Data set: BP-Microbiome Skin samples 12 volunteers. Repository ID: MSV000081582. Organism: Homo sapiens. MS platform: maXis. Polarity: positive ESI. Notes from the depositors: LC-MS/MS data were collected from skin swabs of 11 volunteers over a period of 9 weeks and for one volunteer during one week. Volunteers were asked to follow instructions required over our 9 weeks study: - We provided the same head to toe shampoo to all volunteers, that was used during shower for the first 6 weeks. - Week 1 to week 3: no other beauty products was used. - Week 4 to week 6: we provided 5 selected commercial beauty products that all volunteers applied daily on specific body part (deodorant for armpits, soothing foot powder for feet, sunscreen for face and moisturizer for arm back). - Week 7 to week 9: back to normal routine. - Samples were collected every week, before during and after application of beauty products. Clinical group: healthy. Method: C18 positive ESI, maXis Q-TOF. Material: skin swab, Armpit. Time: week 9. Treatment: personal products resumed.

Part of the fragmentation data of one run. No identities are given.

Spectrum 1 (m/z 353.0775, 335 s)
167.108 : 44.0 | 209.022 : 19.0 |
214.143 : 43.1 | 251.016 : 26.7 |
312.161 : 19.0 | 353.077 : 100.0

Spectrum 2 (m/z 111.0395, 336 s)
87.003 : 53.2 | 90.527 : 57.8 |
96.008 : 46.8 | 97.308 : 14.7 |
98.508 : 20.2 | 99.531 : 100.0

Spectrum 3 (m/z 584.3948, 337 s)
135.116 : 10.6 | 153.089 : 9.4 |
159.121 : 10.4 | 190.954 : 10.8 |
249.092 : 11.5 | 267.140 : 9.8 |
269.139 : 9.8 | 284.189 : 100.0 |
284.234 : 14.6 | 285.197 : 12.3 |
297.217 : 8.3 | 300.292 : 9.2 |
301.219 : 14.6 | 303.217 : 8.8 |
311.266 : 9.2 | 337.231 : 9.8 |
359.135 : 8.5 | 390.895 : 9.8 |
467.224 : 8.8 | 480.238 : 9.0 |
528.329 : 8.3 | 549.413 : 10.0

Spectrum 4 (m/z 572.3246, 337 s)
167.105 : 26.9 | 169.098 : 26.9 |
210.159 : 25.6 | 225.123 : 24.4 |
227.128 : 40.0 | 289.145 : 100.0 |
290.152 : 48.1 | 302.228 : 31.2 |
303.241 : 36.3 | 306.180 : 35.6 |
307.150 : 25.0 | 308.163 : 31.9 |
329.882 : 45.6 | 337.087 : 30.6 |
338.096 : 37.5 | 344.184 : 45.6 |
390.094 : 23.1 | 397.213 : 23.8 |
415.206 : 27.5 | 445.222 : 24.4 |
566.377 : 22.5 | 569.333 : 33.1

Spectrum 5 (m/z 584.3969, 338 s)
191.105 : 15.7 | 211.129 : 14.1 |
230.146 : 15.1 | 235.140 : 15.1 |
284.189 : 100.0 | 284.235 : 22.7 |
285.191 : 32.1 | 286.183 : 14.7 |
297.169 : 16.4 | 301.213 : 24.4 |
302.224 : 28.8 | 303.165 : 16.4 |
311.118 : 30.4 | 324.195 : 17.1 |
358.149 : 18.1 | 386.877 : 16.7 |
421.103 : 18.1 | 459.086 : 14.4 |
467.275 : 15.4 | 467.322 : 14.7 |
483.677 : 14.1 | 582.403 : 16.7

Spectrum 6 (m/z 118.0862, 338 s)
118.035 : 16.6 | 118.087 : 100.0

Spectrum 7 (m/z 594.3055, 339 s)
105.073 : 10.0 | 127.112 : 14.9 |
152.062 : 10.5 | 209.045 : 12.5 |
251.170 : 12.7 | 262.920 : 13.2 |
265.165 : 16.1 | 311.127 : 100.0 |
312.131 : 15.6 | 312.164 : 15.9 |
330.135 : 10.8 | 337.104 : 26.7 |
339.113 : 12.0 | 341.258 : 14.7 |
343.207 : 14.9 | 365.123 : 12.5 |
369.214 : 11.5 | 371.173 : 16.6 |
449.317 : 13.2 | 561.372 : 16.9 |
564.292 : 16.4 | 591.317 : 11.0

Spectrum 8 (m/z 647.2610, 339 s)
149.061 : 42.5 | 150.061 : 11.5 |
177.129 : 11.8 | 183.084 : 13.6 |
193.055 : 13.6 | 214.962 : 14.1 |
242.024 : 12.9 | 253.171 : 12.2 |
262.988 : 14.6 | 281.141 : 11.3 |
316.119 : 14.6 | 323.165 : 15.5 |
325.148 : 11.8 | 332.164 : 15.9 |
337.104 : 100.0 | 341.144 : 11.8 |
368.054 : 12.5 | 383.153 : 18.9 |
503.243 : 15.9 | 532.266 : 13.4 |
533.275 : 12.9 | 634.245 : 12.0

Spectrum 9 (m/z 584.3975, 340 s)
140.067 : 19.2 | 158.963 : 13.0 |
185.128 : 15.0 | 199.138 : 15.8 |
227.134 : 18.4 | 229.125 : 16.1 |
235.128 : 13.0 | 259.130 : 11.9 |
272.870 : 11.9 | 278.872 : 15.5 |
284.187 : 100.0 | 285.196 : 39.3 |
287.290 : 12.4 | 291.192 : 13.6 |
311.125 : 15.0 | 335.135 : 13.8 |
359.923 : 14.7 | 439.090 : 18.9 |
445.285 : 16.9 | 507.367 : 16.4 |
550.233 : 13.3 | 568.308 : 12.4

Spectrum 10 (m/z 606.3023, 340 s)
97.069 : 34.4 | 123.114 : 35.2 |
190.948 : 46.1 | 233.060 : 46.9 |
261.115 : 39.8 | 265.143 : 38.3 |
291.151 : 35.2 | 322.287 : 46.1 |
323.154 : 41.4 | 325.134 : 35.9 |
337.101 : 100.0 | 339.146 : 42.2 |
355.213 : 35.2 | 359.866 : 50.0 |
361.135 : 38.3 | 423.289 : 39.8 |
439.115 : 45.3 | 507.381 : 39.8 |
514.841 : 39.1 | 563.240 : 43.8 |
603.347 : 41.4 | 603.384 : 47.7

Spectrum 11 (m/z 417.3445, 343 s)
138.149 : 12.8 | 141.071 : 20.2 |
149.018 : 13.6 | 159.084 : 21.7 |
161.121 : 14.7 | 173.152 : 20.9 |
215.962 : 15.1 | 277.864 : 10.5 |
281.134 : 26.0 | 357.145 : 10.9 |
359.132 : 17.8 | 381.081 : 20.5 |
382.164 : 15.9 | 397.142 : 14.7 |
399.077 : 15.5 | 417.345 : 100.0

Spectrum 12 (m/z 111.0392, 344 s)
79.022 : 100.0 | 97.028 : 93.4 |
100.035 : 85.5 | 106.037 : 89.5

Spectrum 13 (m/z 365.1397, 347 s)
123.079 : 24.6 | 137.132 : 30.2 |
163.144 : 38.5 | 183.138 : 33.8 |
186.041 : 15.9 | 187.157 : 26.1 |
203.221 : 15.4 | 220.955 : 27.2 |
231.097 : 22.6 | 233.151 : 28.2 |
237.150 : 25.1 | 283.235 : 15.4 |
291.165 : 22.6 | 307.159 : 18.5 |
331.263 : 34.4 | 340.935 : 20.0 |
347.008 : 18.5 | 348.245 : 31.8 |
349.268 : 41.5 | 349.296 : 25.6 |
363.242 : 27.7 | 365.139 : 100.0

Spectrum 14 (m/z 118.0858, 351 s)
117.977 : 9.7 | 118.059 : 6.9 |
118.086 : 100.0 | 118.126 : 2.8 |
118.145 : 2.8

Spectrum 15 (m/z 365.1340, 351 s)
95.089 : 63.1 | 100.953 : 43.8 |
158.961 : 42.1 | 167.036 : 48.2 |
191.011 : 26.3 | 227.950 : 36.0 |
231.134 : 36.8 | 285.279 : 27.2 |
304.923 : 8.8 | 315.058 : 23.7 |
328.249 : 47.4 | 329.208 : 35.1 |
346.023 : 32.4 | 347.011 : 69.3 |
348.268 : 26.3 | 349.147 : 30.7 |
365.136 : 100.0

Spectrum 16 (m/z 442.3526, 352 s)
85.030 : 14.5 | 86.031 : 11.9 |
109.105 : 13.3 | 110.067 : 12.4 |
144.102 : 12.1 | 237.221 : 12.4 |
245.229 : 11.7 | 306.226 : 10.5 |
324.919 : 11.9 | 330.771 : 12.1 |
330.952 : 8.6 | 344.874 : 9.6 |
351.134 : 8.6 | 357.142 : 13.8 |
359.026 : 12.1 | 359.245 : 11.0 |
379.449 : 10.7 | 409.297 : 9.6 |
423.294 : 11.7 | 427.188 : 8.2 |
440.362 : 9.1 | 442.350 : 100.0

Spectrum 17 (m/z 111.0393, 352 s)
87.005 : 64.9 | 88.024 : 52.1 |
96.007 : 100.0 | 97.008 : 70.9

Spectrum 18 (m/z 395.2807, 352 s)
140.068 : 90.0 | 148.931 : 70.0 |
166.133 : 88.4 | 219.212 : 86.7 |
221.138 : 81.7 | 232.120 : 58.3 |
233.992 : 56.7 | 260.923 : 91.7 |
339.252 : 80.0 | 339.341 : 55.0 |
349.817 : 58.3 | 357.247 : 83.3 |
361.948 : 78.4 | 377.326 : 68.3 |
378.896 : 100.0 | 379.283 : 56.7 |
393.128 : 61.7 | 393.179 : 35.0 |
393.246 : 86.7 | 393.293 : 61.7 |
393.325 : 28.3 | 393.396 : 38.3

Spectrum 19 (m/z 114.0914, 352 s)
114.092 : 100.0 | 114.112 : 40.8

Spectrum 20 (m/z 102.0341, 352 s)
79.018 : 40.6 | 81.524 : 43.6 |
88.023 : 100.0 | 93.716 : 45.1 |
97.030 : 94.0 | 99.531 : 81.2

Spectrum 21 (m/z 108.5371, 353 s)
89.505 : 40.1 | 94.107 : 37.0 |
98.513 : 100.0 | 99.532 : 24.7 |
101.293 : 18.5

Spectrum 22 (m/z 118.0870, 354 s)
116.678 : 4.0 | 118.086 : 100.0 |
118.160 : 7.1 | 118.193 : 3.1

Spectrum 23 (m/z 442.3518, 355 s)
150.164 : 26.7 | 175.035 : 25.9 |
209.152 : 38.5 | 242.055 : 37.0 |
281.174 : 41.5 | 305.854 : 32.6 |
325.159 : 28.9 | 341.207 : 39.3 |
341.247 : 47.4 | 385.233 : 29.6 |
388.811 : 31.1 | 399.002 : 28.9 |
405.913 : 22.2 | 408.308 : 32.6 |
409.301 : 28.1 | 420.183 : 28.1 |
422.161 : 34.1 | 423.179 : 17.0 |
423.306 : 20.7 | 424.325 : 38.5 |
434.744 : 15.6 | 442.352 : 100.0

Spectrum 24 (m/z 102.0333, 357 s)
88.023 : 100.0 | 97.030 : 40.8

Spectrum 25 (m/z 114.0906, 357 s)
95.052 : 16.2 | 114.091 : 100.0

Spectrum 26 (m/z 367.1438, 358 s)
154.934 : 67.2 | 172.945 : 54.0 |
208.962 : 40.7 | 223.137 : 42.5 |
225.149 : 51.3 | 241.153 : 35.4 |
243.166 : 49.6 | 250.131 : 28.3 |
259.156 : 66.4 | 261.167 : 33.6 |
277.195 : 34.5 | 279.174 : 38.9 |
287.195 : 62.8 | 288.191 : 46.0 |
298.902 : 40.7 | 305.202 : 100.0 |
321.313 : 54.9 | 338.133 : 45.1 |
347.285 : 32.7 | 351.159 : 38.9 |
351.256 : 41.6 | 367.146 : 78.8

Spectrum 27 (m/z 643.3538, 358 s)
93.071 : 25.8 | 111.945 : 15.9 |
153.092 : 19.3 | 185.077 : 18.0 |
207.141 : 17.3 | 240.132 : 24.7 |
253.178 : 19.0 | 253.212 : 100.0 |
254.213 : 35.3 | 331.179 : 29.8 |
331.299 : 17.6 | 333.267 : 27.1 |
335.215 : 17.3 | 337.115 : 21.0 |
337.292 : 21.4 | 339.289 : 22.7 |
367.932 : 24.4 | 368.142 : 18.6 |
399.224 : 19.3 | 452.377 : 21.7 |
611.420 : 19.0 | 641.123 : 20.3

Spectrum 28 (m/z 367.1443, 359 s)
163.095 : 46.8 | 182.976 : 37.3 |
211.013 : 38.1 | 239.138 : 38.1 |
241.140 : 37.3 | 243.166 : 40.5 |
244.172 : 38.9 | 259.164 : 50.0 |
261.173 : 95.2 | 264.984 : 50.0 |
287.189 : 81.7 | 305.205 : 90.5 |
306.199 : 100.0 | 307.270 : 43.7 |
307.936 : 40.5 | 321.106 : 46.0 |
323.215 : 38.1 | 349.184 : 46.8 |
365.097 : 50.8 | 365.131 : 53.2 |
365.302 : 42.1 | 367.142 : 84.9

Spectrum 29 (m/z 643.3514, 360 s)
133.086 : 25.0 | 133.874 : 23.6 |
185.185 : 29.5 | 227.092 : 25.5 |
244.983 : 21.4 | 248.259 : 29.1 |
253.215 : 100.0 | 254.215 : 43.2 |
289.190 : 21.8 | 291.205 : 28.2 |
321.210 : 32.7 | 321.744 : 40.5 |
331.198 : 30.4 | 333.174 : 49.5 |
351.264 : 26.8 | 356.176 : 23.6 |
367.200 : 27.7 | 385.148 : 24.5 |
432.318 : 31.4 | 439.194 : 21.8 |
607.401 : 24.1 | 623.388 : 22.7

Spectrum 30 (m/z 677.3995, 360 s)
158.901 : 20.9 | 166.087 : 18.2 |
253.211 : 100.0 | 254.211 : 28.4 |
287.193 : 28.1 | 305.200 : 26.9 |
315.185 : 23.3 | 323.995 : 18.2 |
333.172 : 29.5 | 334.173 : 26.9 |
367.142 : 45.4 | 385.153 : 35.5 |
387.166 : 17.0 | 405.169 : 19.1 |
563.392 : 25.1 | 579.359 : 47.8 |
580.359 : 40.6 | 581.358 : 23.6 |
583.368 : 18.8 | 599.380 : 28.4 |
607.416 : 19.4 | 675.781 : 18.2

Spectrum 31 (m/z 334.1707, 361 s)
105.032 : 12.0 | 149.060 : 47.2 |
150.063 : 18.4 | 154.094 : 15.5 |
241.968 : 10.1 | 249.839 : 4.0 |
253.214 : 100.0 | 254.118 : 6.7 |
254.216 : 22.9 | 263.272 : 5.3 |
292.122 : 11.2 | 299.252 : 13.9 |
315.231 : 8.8

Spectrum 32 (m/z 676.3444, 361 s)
86.918 : 22.2 | 177.106 : 27.8 |
248.257 : 26.3 | 253.213 : 100.0 |
254.211 : 23.3 | 260.162 : 24.4 |
288.164 : 22.2 | 305.205 : 38.5 |
328.227 : 24.4 | 333.169 : 53.7 |
335.174 : 24.8 | 337.110 : 23.3 |
342.232 : 22.2 | 349.127 : 40.4 |
365.143 : 26.3 | 367.144 : 21.9 |
368.314 : 24.8 | 385.146 : 44.4 |
463.283 : 22.2 | 563.406 : 31.5 |
579.360 : 66.3 | 581.366 : 55.2

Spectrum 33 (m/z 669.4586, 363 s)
102.069 : 19.3 | 111.070 : 20.1 |
115.073 : 14.0 | 124.007 : 15.9 |
124.084 : 20.9 | 133.085 : 32.5 |
157.102 : 15.1 | 248.314 : 24.9 |
273.237 : 15.1 | 283.154 : 15.1 |
309.186 : 21.4 | 355.183 : 14.3 |
356.159 : 18.5 | 364.254 : 14.0 |
367.197 : 16.9 | 374.009 : 14.6 |
447.313 : 17.2 | 660.939 : 26.5 |
661.439 : 23.8 | 663.405 : 16.7 |
665.383 : 13.5 | 669.456 : 100.0

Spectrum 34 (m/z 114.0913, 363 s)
113.056 : 10.9 | 114.092 : 100.0

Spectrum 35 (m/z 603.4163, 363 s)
89.062 : 23.7 | 99.116 : 28.4 |
117.091 : 22.2 | 133.087 : 100.0 |
177.108 : 21.8 | 219.120 : 23.7 |
221.132 : 33.1 | 273.252 : 29.6 |
299.724 : 24.1 | 304.704 : 26.9 |
324.220 : 26.9 | 327.201 : 26.1 |
342.206 : 22.2 | 347.237 : 23.0 |
375.197 : 22.2 | 425.898 : 28.0 |
510.035 : 22.2 | 594.901 : 42.8 |
595.409 : 40.5 | 595.902 : 31.9 |
596.389 : 25.7 | 603.412 : 96.5

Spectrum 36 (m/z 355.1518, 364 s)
91.052 : 27.1 | 95.091 : 50.0 |
97.100 : 8.6 | 117.093 : 41.4 |
142.940 : 35.2 | 147.042 : 42.6 |
149.130 : 37.6 | 167.103 : 34.6 |
179.173 : 10.5 | 181.158 : 27.1 |
218.867 : 27.8 | 232.932 : 30.2 |
241.180 : 30.2 | 337.303 : 26.5 |
355.151 : 100.0

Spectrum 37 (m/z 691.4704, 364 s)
133.084 : 71.2 | 155.149 : 70.0 |
161.116 : 90.0 | 168.101 : 77.5 |
176.104 : 56.3 | 273.238 : 71.2 |
309.189 : 71.2 | 352.185 : 73.8 |
355.151 : 65.0 | 374.162 : 72.5 |
395.278 : 61.2 | 447.284 : 62.5 |
451.131 : 65.0 | 453.333 : 100.0 |
458.120 : 72.5 | 480.783 : 58.7 |
495.301 : 62.5 | 635.723 : 67.5 |
683.001 : 61.2 | 683.451 : 67.5 |
689.169 : 75.0 | 689.545 : 66.2

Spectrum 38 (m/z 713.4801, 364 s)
78.070 : 50.0 | 90.978 : 43.3 |
158.963 : 53.3 | 177.112 : 100.0 |
195.105 : 48.3 | 221.138 : 44.2 |
224.092 : 42.5 | 308.959 : 46.7 |
357.147 : 44.2 | 385.221 : 50.8 |
387.245 : 43.3 | 448.310 : 43.3 |
485.716 : 58.3 | 550.126 : 55.8 |
559.048 : 52.5 | 630.901 : 50.8 |
659.458 : 45.0 | 660.924 : 44.2 |
672.942 : 42.5 | 705.960 : 53.3 |
711.401 : 57.5 | 713.478 : 57.5

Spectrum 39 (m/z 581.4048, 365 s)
89.058 : 43.3 | 97.098 : 29.2 |
111.080 : 32.5 | 133.085 : 100.0 |
133.109 : 31.2 | 155.098 : 30.8 |
177.114 : 49.6 | 252.157 : 30.8 |
269.204 : 26.7 | 295.687 : 27.1 |
333.198 : 25.8 | 354.221 : 29.6 |
365.769 : 26.7 | 405.757 : 31.7 |
474.293 : 31.2 | 502.815 : 29.6 |
572.882 : 93.3 | 572.934 : 26.2 |
573.400 : 50.0 | 573.897 : 26.7 |
576.861 : 27.1 | 581.403 : 84.2

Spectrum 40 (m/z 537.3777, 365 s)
85.105 : 46.7 | 124.080 : 39.1 |
133.086 : 58.7 | 133.975 : 37.5 |
177.107 : 41.3 | 177.123 : 33.7 |
185.185 : 35.3 | 211.091 : 34.8 |
241.131 : 33.7 | 243.153 : 37.0 |
295.687 : 34.2 | 300.192 : 35.3 |
321.744 : 41.8 | 324.210 : 39.1 |
339.721 : 34.2 | 353.215 : 35.3 |
389.313 : 36.4 | 485.349 : 36.4 |
528.862 : 100.0 | 529.360 : 55.4 |
531.333 : 37.0 | 534.360 : 39.1

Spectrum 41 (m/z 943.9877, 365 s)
141.080 : 19.3 | 194.087 : 22.8 |
275.120 : 19.3 | 325.234 : 20.6 |
347.011 : 20.2 | 404.237 : 22.8 |
425.205 : 21.1 | 437.184 : 19.3 |
443.249 : 22.4 | 489.281 : 20.2 |
515.256 : 19.3 | 568.057 : 19.3 |
583.430 : 21.1 | 590.307 : 20.2 |
604.886 : 24.1 | 660.153 : 21.1 |
733.429 : 28.5 | 803.062 : 19.7 |
831.166 : 21.1 | 901.333 : 25.0 |
919.639 : 22.4 | 943.986 : 100.0

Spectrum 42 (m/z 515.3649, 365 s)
89.060 : 100.0 | 89.077 : 51.8 |
102.065 : 68.2 | 192.106 : 51.8 |
192.941 : 68.2 | 199.135 : 76.4 |
243.167 : 61.8 | 265.162 : 62.7 |
274.175 : 72.7 | 277.715 : 55.5 |
309.193 : 54.5 | 321.744 : 63.6 |
324.729 : 50.0 | 365.766 : 62.7 |
395.476 : 55.5 | 415.254 : 50.9 |
477.228 : 51.8 | 498.350 : 63.6 |
507.338 : 58.2 | 507.369 : 59.1 |
507.866 : 61.8 | 509.335 : 58.2

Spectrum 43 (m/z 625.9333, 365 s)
89.060 : 35.1 | 111.078 : 35.9 |
133.086 : 100.0 | 177.106 : 42.7 |
224.175 : 53.4 | 253.206 : 39.7 |
287.169 : 44.3 | 318.696 : 35.9 |
327.198 : 39.7 | 357.149 : 39.7 |
357.175 : 45.0 | 519.226 : 40.5 |
541.229 : 42.0 | 541.983 : 37.4 |
542.409 : 41.2 | 545.352 : 40.5 |
551.105 : 33.6 | 555.098 : 33.6 |
617.425 : 63.4 | 617.916 : 38.2 |
623.419 : 38.2 | 625.927 : 35.1

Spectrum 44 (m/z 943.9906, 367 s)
150.098 : 44.5 | 233.148 : 55.5 |
310.915 : 37.5 | 313.187 : 43.0 |
338.260 : 87.5 | 339.260 : 34.4 |
395.270 : 43.8 | 401.197 : 38.3 |
441.305 : 41.4 | 533.666 : 39.1 |
550.802 : 35.2 | 647.335 : 36.7 |
700.073 : 39.8 | 703.206 : 46.1 |
744.339 : 38.3 | 779.215 : 35.9 |
786.262 : 36.7 | 811.427 : 36.7 |
899.198 : 37.5 | 901.023 : 51.6 |
934.803 : 44.5 | 944.004 : 100.0

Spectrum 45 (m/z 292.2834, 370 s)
89.062 : 28.1 | 107.071 : 100.0 |
107.091 : 33.2 | 113.132 : 27.5 |
115.116 : 29.6 | 160.846 : 13.3 |
173.136 : 16.3 | 174.904 : 25.5 |
214.225 : 17.9 | 221.111 : 18.4 |
255.229 : 15.3 | 273.175 : 30.1 |
275.254 : 52.5 | 277.281 : 24.0 |
292.282 : 19.9

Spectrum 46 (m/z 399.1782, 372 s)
85.030 : 9.5 | 142.937 : 25.7 |
143.118 : 7.6 | 151.097 : 12.3 |
162.043 : 10.9 | 165.089 : 14.4 |
213.106 : 10.1 | 283.281 : 10.1 |
296.306 : 10.9 | 297.111 : 7.4 |
299.232 : 11.7 | 312.336 : 9.5 |
323.229 : 12.3 | 337.198 : 9.9 |
368.279 : 9.1 | 378.033 : 7.4 |
380.193 : 12.5 | 380.313 : 12.1 |
382.261 : 13.2 | 397.284 : 7.8 |
397.309 : 11.3 | 399.181 : 100.0

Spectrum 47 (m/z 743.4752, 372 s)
95.050 : 47.1 | 107.071 : 100.0 |
109.103 : 46.4 | 133.086 : 49.3 |
137.060 : 39.3 | 232.111 : 45.7 |
276.259 : 55.0 | 292.282 : 62.2 |
355.213 : 62.2 | 372.237 : 81.4 |
380.220 : 47.1 | 387.229 : 52.9 |
399.179 : 57.1 | 399.210 : 47.1 |
399.288 : 53.6 | 528.293 : 40.0 |
644.116 : 45.7 | 644.838 : 39.3 |
649.401 : 47.9 | 710.223 : 40.0 |
726.468 : 42.1 | 741.478 : 40.7

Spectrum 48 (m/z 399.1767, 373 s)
85.030 : 14.3 | 133.084 : 7.6 |
169.196 : 12.7 | 225.185 : 12.1 |
230.889 : 8.9 | 245.011 : 10.5 |
255.235 : 9.6 | 271.152 : 12.3 |
275.163 : 15.6 | 281.261 : 13.2 |
294.297 : 6.0 | 305.176 : 12.1 |
319.288 : 28.3 | 325.209 : 10.7 |
332.215 : 5.8 | 351.260 : 15.8 |
356.995 : 10.0 | 362.939 : 10.3 |
363.185 : 8.9 | 381.275 : 13.4 |
397.372 : 10.5 | 399.179 : 100.0

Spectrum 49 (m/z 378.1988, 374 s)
149.101 : 8.0 | 177.151 : 11.0 |
213.876 : 7.1 | 242.209 : 13.2 |
243.157 : 11.9 | 274.708 : 8.4 |
287.193 : 7.8 | 297.200 : 8.2 |
297.238 : 100.0 | 297.278 : 9.5 |
298.240 : 18.8 | 299.244 : 14.3 |
300.306 : 14.7 | 301.254 : 12.3 |
310.905 : 6.9 | 326.206 : 7.3 |
331.994 : 11.2 | 357.213 : 9.1 |
358.992 : 8.9 | 361.233 : 6.0

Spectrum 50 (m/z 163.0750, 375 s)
105.035 : 58.5 | 106.037 : 5.6 |
143.995 : 23.1 | 145.952 : 14.5 |
163.077 : 100.0

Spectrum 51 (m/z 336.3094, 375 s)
89.057 : 61.0 | 91.075 : 80.5 |
95.056 : 39.0 | 124.086 : 72.0 |
133.091 : 82.9 | 149.023 : 62.2 |
151.100 : 100.0 | 165.166 : 61.0 |
185.058 : 18.3 | 274.109 : 68.3 |
284.340 : 42.7 | 311.926 : 52.4 |
319.083 : 76.8 | 319.287 : 74.4 |
320.334 : 34.2

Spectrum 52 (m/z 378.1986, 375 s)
195.122 : 8.0 | 205.158 : 29.0 |
232.077 : 29.6 | 297.239 : 100.0 |
298.236 : 24.1 | 298.304 : 29.0 |
298.978 : 10.5 | 301.223 : 27.1 |
312.168 : 29.0 | 317.200 : 28.4 |
320.089 : 22.2 | 323.180 : 25.3 |
337.205 : 42.0 | 357.157 : 22.8 |
363.318 : 25.3 | 376.223 : 29.6 |
378.199 : 21.0

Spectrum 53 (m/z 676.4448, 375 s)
107.086 : 27.1 | 125.096 : 27.6 |
163.073 : 26.5 | 208.931 : 28.7 |
221.161 : 43.1 | 241.119 : 27.1 |
241.153 : 26.5 | 304.197 : 27.1 |
323.187 : 32.6 | 337.101 : 28.2 |
365.134 : 100.0 | 366.101 : 40.3 |
366.135 : 45.3 | 367.136 : 30.4 |
375.282 : 30.4 | 406.170 : 32.6 |
443.257 : 27.6 | 553.353 : 36.5 |
631.281 : 39.2 | 639.252 : 28.2 |
648.099 : 35.4 | 673.366 : 30.9

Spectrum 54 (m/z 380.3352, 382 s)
90.975 : 32.3 | 133.084 : 62.6 |
134.058 : 18.4 | 171.099 : 20.3 |
183.106 : 36.7 | 213.205 : 12.7 |
257.243 : 29.1 | 265.133 : 27.9 |
295.236 : 36.7 | 315.189 : 31.0 |
337.238 : 32.9 | 339.157 : 26.6 |
339.670 : 21.5 | 361.301 : 43.7 |
362.303 : 34.8 | 363.265 : 24.7 |
363.312 : 100.0 | 363.879 : 5.1 |
364.311 : 18.4 | 364.873 : 10.1

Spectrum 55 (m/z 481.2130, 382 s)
85.063 : 27.3 | 89.060 : 30.0 |
107.074 : 32.3 | 131.073 : 26.4 |
140.070 : 22.7 | 140.095 : 25.5 |
234.074 : 27.7 | 243.159 : 26.4 |
243.185 : 37.3 | 278.176 : 23.2 |
279.188 : 27.7 | 287.194 : 26.8 |
305.193 : 28.6 | 313.216 : 24.1 |
328.209 : 23.6 | 333.234 : 24.1 |
375.249 : 25.5 | 385.295 : 42.7 |
386.307 : 27.7 | 401.264 : 40.0 |
465.237 : 25.9 | 481.208 : 100.0

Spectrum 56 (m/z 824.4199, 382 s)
97.104 : 10.1 | 219.144 : 9.4 |
307.194 : 8.7 | 314.251 : 9.4 |
323.230 : 11.4 | 331.220 : 9.7 |
363.303 : 11.9 | 364.327 : 13.4 |
374.159 : 9.4 | 385.124 : 10.2 |
385.293 : 100.0 | 386.297 : 30.5 |
387.303 : 9.9 | 444.289 : 10.2 |
465.250 : 58.1 | 466.248 : 14.2 |
467.243 : 12.5 | 481.209 : 17.3 |
487.232 : 26.7 | 487.370 : 8.9 |
510.269 : 10.9 | 531.259 : 13.2

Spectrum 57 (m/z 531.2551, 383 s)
87.046 : 7.4 | 89.070 : 6.9 |
99.114 : 7.9 | 111.087 : 8.6 |
133.084 : 8.3 | 166.092 : 6.8 |
177.114 : 9.0 | 208.136 : 10.1 |
221.747 : 6.8 | 227.132 : 6.9 |
265.156 : 7.3 | 275.969 : 7.7 |
308.184 : 10.5 | 363.060 : 6.9 |
363.250 : 7.7 | 407.274 : 7.2 |
411.306 : 8.8 | 412.303 : 7.2 |
440.291 : 6.9 | 452.392 : 7.2 |
474.319 : 7.3 | 531.257 : 100.0

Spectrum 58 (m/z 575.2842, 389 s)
89.060 : 10.8 | 133.084 : 9.7 |
166.100 : 6.5 | 199.124 : 9.9 |
212.129 : 6.3 | 243.145 : 11.1 |
261.199 : 6.1 | 265.161 : 6.5 |
275.195 : 5.8 | 277.063 : 5.7 |
291.742 : 6.1 | 301.138 : 6.6 |
333.877 : 6.4 | 358.270 : 10.9 |
455.342 : 10.5 | 459.802 : 6.7 |
495.340 : 7.2 | 495.386 : 17.9 |
501.314 : 6.2 | 553.007 : 6.5 |
564.958 : 5.8 | 575.281 : 100.0

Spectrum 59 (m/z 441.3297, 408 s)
89.059 : 83.3 | 102.069 : 27.8 |
133.083 : 69.6 | 166.087 : 27.4 |
177.113 : 100.0 | 188.106 : 27.4 |
213.222 : 44.1 | 221.143 : 70.8 |
243.142 : 31.1 | 340.208 : 44.1 |
340.714 : 48.5 | 342.247 : 27.8 |
348.719 : 50.0 | 349.233 : 30.4 |
383.187 : 50.7 | 424.295 : 27.8 |
432.824 : 41.1 | 432.922 : 25.6 |
433.307 : 34.8 | 433.815 : 49.6 |
435.292 : 43.7 | 441.332 : 26.7

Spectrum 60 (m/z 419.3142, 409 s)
89.061 : 47.2 | 114.139 : 42.4 |
117.093 : 48.8 | 127.150 : 42.4 |
133.084 : 97.6 | 163.071 : 49.6 |
177.106 : 41.6 | 202.171 : 49.6 |
221.132 : 43.2 | 285.145 : 56.8 |
294.205 : 54.4 | 307.173 : 55.2 |
315.209 : 45.6 | 318.192 : 100.0 |
318.703 : 40.0 | 319.292 : 40.0 |
329.206 : 46.4 | 330.186 : 46.4 |
353.167 : 58.4 | 410.798 : 100.0 |
411.294 : 46.4 | 411.786 : 48.0
